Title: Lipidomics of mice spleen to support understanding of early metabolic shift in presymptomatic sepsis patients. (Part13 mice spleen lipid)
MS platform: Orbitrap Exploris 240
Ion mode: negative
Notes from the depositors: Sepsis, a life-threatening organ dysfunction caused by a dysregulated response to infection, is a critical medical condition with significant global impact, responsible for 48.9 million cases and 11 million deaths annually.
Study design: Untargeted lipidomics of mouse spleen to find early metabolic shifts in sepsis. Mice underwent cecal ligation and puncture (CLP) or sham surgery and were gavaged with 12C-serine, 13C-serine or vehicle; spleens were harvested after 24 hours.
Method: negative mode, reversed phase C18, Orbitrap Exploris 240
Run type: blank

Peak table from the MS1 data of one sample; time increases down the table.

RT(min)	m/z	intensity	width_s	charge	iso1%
17.22	496.832	2.2e4	9	-	-
17.22	221.903	2.1e4	50	-	-
17.22	416.074	2.1e4	3	-	-
17.23	218.934	2.7e4	67	-	-
17.23	566.835	2.2e4	9	-	-
17.23	802.818	2.2e4	5	-	-
17.23	461.881	2.1e4	7	-	-
17.24	689.847	2.9e4	14	-	-
17.25	667.857	3.3e4	149	-	-
17.25	497.847	2.3e4	14	-	-
17.25	313.164	2.2e4	18	-	-
17.25	341.109	2.1e4	9	-	-
17.27	597.135	2.3e4	31	-	-
17.27	241.946	2.3e4	9	-	-
17.27	360.857	2.2e4	3	-	-
17.28	322.893	2.8e4	61	-	-
17.28	227.967	2.1e4	9	-	-
17.29	793.804	2.2e4	3	-	-
17.29	301.863	2.1e4	9	-	-
17.30	475.886	3.1e4	24	-	-
17.30	637.834	2.6e4	115	-	-
17.30	515.133	2.6e4	4	-	-
17.30	529.869	2.2e4	7	-	-
17.31	556.874	2.7e4	49	-	-
17.33	571.869	2.5e4	18	-	-
17.33	689.849	2.4e4	7	-	-
17.33	543.845	2.4e4	23	-	-
17.33	296.951	2.2e4	25	-	-
17.34	495.848	2.8e4	13	-	-
17.34	245.893	2.3e4	20	-	-
17.35	408.887	2.7e4	7	-	-
17.35	488.828	2.6e4	30	-	-
17.35	584.814	2.6e4	45	-	-
17.35	701.808	2.5e4	20	-	-
17.35	284.899	2.4e4	39	-	-
17.35	666.060	2.2e4	13	-	-
17.35	385.938	2.2e4	11	-	-
17.35	543.162	2.2e4	7	-	-
17.35	513.169	2.1e4	11	-	-
17.36	591.837	2.7e4	16	-	-
17.36	844.802	2.5e4	22	-	-
17.36	626.548	2.4e4	10	-	-
17.38	574.178	2.6e4	7	-	-
17.38	727.813	2.3e4	19	-	-
17.38	721.801	2.1e4	18	-	-
17.39	420.899	2.8e4	8	-	-
17.39	227.967	2.5e4	11	-	-
17.39	411.881	2.2e4	11	-	-
17.39	323.997	2.1e4	6	-	-
17.40	461.881	2.2e4	10	-	-
17.41	774.801	2.6e4	9	-	-
17.41	633.821	2.2e4	38	-	-
17.43	369.904	2.2e4	18	-	-
17.44	506.861	3.3e4	50	-	-
17.44	565.834	2.6e4	16	-	-
17.44	720.789	2.5e4	15	-	-
17.44	488.887	2.4e4	17	-	-
17.46	339.915	2.6e4	9	-	-
17.46	295.955	2.2e4	38	-	-
17.47	611.833	3.0e4	35	-	-
17.47	515.133	2.3e4	5	-	-
17.47	241.946	2.3e4	27	-	-
17.47	455.863	2.2e4	10	-	-
17.49	630.811	3.4e4	22	-	-
17.50	385.938	2.6e4	18	-	-
17.50	501.859	2.6e4	24	-	-
17.50	515.114	2.2e4	13	-	-
17.50	475.858	2.1e4	8	-	-
17.51	521.854	2.9e4	50	-	-
17.51	624.862	2.2e4	18	-	-
17.52	426.848	2.3e4	7	-	-
17.53	562.823	3.1e4	21	-	-
17.53	588.826	3.0e4	17	-	-
17.53	514.164	2.8e4	28	-	-
17.53	456.132	2.3e4	16	-	-
17.53	757.836	2.3e4	9	-	-
17.54	494.836	2.6e4	47	-	-
17.54	773.809	2.3e4	11	-	-
17.54	239.067	2.3e4	18	-	-
17.55	449.855	2.1e4	18	-	-
17.55	340.899	2.1e4	7	-	-
17.56	364.939	2.7e4	35	-	-
17.56	710.825	2.6e4	11	-	-
17.57	789.789	2.2e4	12	-	-
17.58	809.849	2.2e4	5	-	-
17.60	355.158	3.0e4	47	-	-
17.60	626.253	2.3e4	8	-	-
17.60	455.863	2.2e4	9	-	-
17.60	560.809	2.2e4	16	-	-
17.60	247.983	2.1e4	9	-	-
17.60	683.830	2.1e4	4	-	-
17.61	574.849	2.8e4	30	-	-
17.61	339.914	2.2e4	15	-	-
17.62	290.874	2.5e4	16	-	-
17.62	252.927	2.1e4	11	-	-
17.63	493.111	2.3e4	6	-	-
17.63	591.837	2.2e4	11	-	-
17.64	766.785	2.4e4	28	-	-
17.64	461.881	2.3e4	16	-	-
17.64	383.189	2.1e4	20	-	-
